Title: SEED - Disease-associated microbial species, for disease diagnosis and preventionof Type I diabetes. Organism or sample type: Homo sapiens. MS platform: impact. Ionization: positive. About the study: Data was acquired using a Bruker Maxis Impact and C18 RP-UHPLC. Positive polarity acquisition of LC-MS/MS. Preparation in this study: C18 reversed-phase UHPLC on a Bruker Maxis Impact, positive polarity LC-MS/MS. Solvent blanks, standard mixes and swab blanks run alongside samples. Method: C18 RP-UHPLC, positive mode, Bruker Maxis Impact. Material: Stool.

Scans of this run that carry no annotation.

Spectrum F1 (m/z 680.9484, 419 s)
89.061 56
121.067 33
133.089 100
135.084 15
144.081 56
147.084 19
149.100 22
165.095 27
166.094 42
177.116 74
188.107 23
221.145 21
247.212 83
291.239 71
337.114 31
363.188 16
365.145 51
407.214 39
451.243 47
495.268 28
677.461 79
678.467 49

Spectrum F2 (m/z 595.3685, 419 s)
89.061 2
121.067 1
133.088 3
144.080 1
147.083 1
166.094 1
177.115 1
247.210 2
291.237 1
363.184 1
407.211 1
451.238 1
495.265 1
592.359 8
592.860 5
593.363 3
593.862 1
595.369 100

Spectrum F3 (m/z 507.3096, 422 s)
85.103 1
89.061 2
121.065 2
133.087 3
144.078 1
147.081 1
166.094 1
177.114 2
207.055 1
218.104 1
247.208 2
251.082 1
277.098 1
291.235 1
331.173 1
407.207 2
451.233 2
495.260 1
504.302 10
504.803 8
505.305 6
507.311 100

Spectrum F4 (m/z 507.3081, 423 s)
89.060 3
121.066 4
133.086 4
177.113 2
211.093 1
247.208 2
251.082 1
277.102 1
287.153 1
291.235 1
353.207 1
375.200 1
407.209 1
435.239 1
449.259 2
451.228 3
453.256 1
495.262 2
504.300 11
504.803 8
505.307 8
507.311 100

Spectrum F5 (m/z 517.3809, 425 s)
89.060 1
133.088 1
176.994 1
177.116 1
195.006 1
251.033 1
449.264 1
515.328 2
515.381 2
517.382 100

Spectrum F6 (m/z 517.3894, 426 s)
89.063 1
133.091 1
144.082 1
176.999 1
177.119 1
195.009 1
251.038 1
515.340 2
515.381 2
517.391 100

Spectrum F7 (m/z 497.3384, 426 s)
85.105 1
89.063 4
98.988 9
133.091 3
155.016 29
156.019 1
165.098 2
173.027 3
177.119 2
229.056 3
241.225 2
251.092 1
277.106 2
431.261 3
449.275 10
450.277 2
472.314 1
481.352 1
494.331 10
494.831 8
495.323 6
497.339 100

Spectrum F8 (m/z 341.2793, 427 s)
81.072 2
91.058 1
105.038 16
123.121 2
133.019 1
133.107 2
135.122 2
145.021 1
163.034 2
163.082 17
164.086 1
189.046 1
207.061 3
227.110 1
251.084 2
259.132 1
273.114 2
277.105 3
321.223 5
322.222 1
339.234 34
341.280 100

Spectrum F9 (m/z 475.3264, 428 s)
165.098 5
472.317 8
472.821 5
473.364 100
475.326 45

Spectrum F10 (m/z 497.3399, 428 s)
85.104 1
89.062 3
98.988 5
133.091 3
144.084 1
155.016 17
165.098 2
166.097 1
173.027 1
177.120 1
207.063 1
229.057 1
241.227 2
251.089 1
277.108 1
357.243 1
481.347 1
494.331 10
494.835 8
495.332 5
495.838 1
497.340 100

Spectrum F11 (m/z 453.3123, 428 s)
85.104 2
89.063 4
133.090 3
151.080 2
152.084 2
163.034 1
177.119 2
207.063 2
233.080 2
241.224 2
251.089 3
275.122 1
277.106 2
321.135 1
339.233 1
357.248 1
428.286 1
450.304 23
450.805 17
451.305 6
451.808 2
453.312 100

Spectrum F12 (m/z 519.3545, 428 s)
89.063 1
133.091 3
176.999 1
516.348 8
516.847 6
517.392 62
519.355 100
